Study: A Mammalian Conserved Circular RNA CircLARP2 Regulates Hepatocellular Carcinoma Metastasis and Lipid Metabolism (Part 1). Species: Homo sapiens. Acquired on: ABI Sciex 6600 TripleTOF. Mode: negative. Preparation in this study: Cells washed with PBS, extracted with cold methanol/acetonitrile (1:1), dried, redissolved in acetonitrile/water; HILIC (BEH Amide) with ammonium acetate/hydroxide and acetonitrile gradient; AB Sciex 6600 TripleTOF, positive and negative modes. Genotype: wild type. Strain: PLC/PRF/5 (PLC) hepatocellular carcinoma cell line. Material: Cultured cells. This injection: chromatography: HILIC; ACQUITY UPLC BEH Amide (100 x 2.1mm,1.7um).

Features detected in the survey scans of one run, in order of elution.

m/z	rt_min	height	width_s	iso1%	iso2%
75.962	11.48	1.3e3	23	-	-
180.033	11.49	4.8e3	16	-	-
152.035	11.49	1.8e3	6	-	-
117.928	11.50	2.0e3	49	-	-
158.127	11.50	1.7e3	5	-	-
213.185	11.50	1.3e3	6	-	-
135.044	11.50	1.1e3	5	-	-
196.014	11.51	1.9e3	2	-	-
119.017	11.51	1.1e3	12	-	-
248.976	11.52	3.3e3	2	-	-
117.930	11.52	1.4e3	2	-	-
250.144	11.53	2.8e3	15	-	-
231.944	11.53	2.0e3	3	-	-
223.029	11.53	1.6e3	12	-	-
172.143	11.54	1.6e3	14	-	-
166.050	11.54	1.3e3	15	15	-
94.979	11.55	4.0e3	3	-	-
141.016	11.56	2.5e3	11	-	-
219.178	11.56	2.1e3	3	-	-
265.148	11.57	2.7e3	9	-	-
154.946	11.57	3.1e3	6	10	-
136.937	11.58	1.9e3	4	-	-
114.937	11.58	1.5e3	2	-	-
180.032	11.58	4.5e3	10	-	-
185.155	11.58	2.6e3	2	-	-
283.263	11.58	3.3e3	6	-	-
172.956	11.58	2.4e3	8	10	-
231.946	11.59	1.7e3	3	-	-
149.024	11.59	1.2e3	5	15	-
141.922	11.60	1.7e3	5	-	-
135.970	11.60	4.2e3	14	-	-
232.922	11.60	2.1e3	5	-	-
172.960	11.60	2.3e3	7	-	-
227.199	11.60	2.0e3	2	-	-
185.152	11.61	3.0e3	4	-	-
136.935	11.61	1.8e3	2	-	-
196.010	11.62	1.5e3	7	-	-
94.981	11.63	4.5e3	12	-	-
141.019	11.63	2.0e3	1	-	-
158.129	11.63	1.6e3	4	-	-
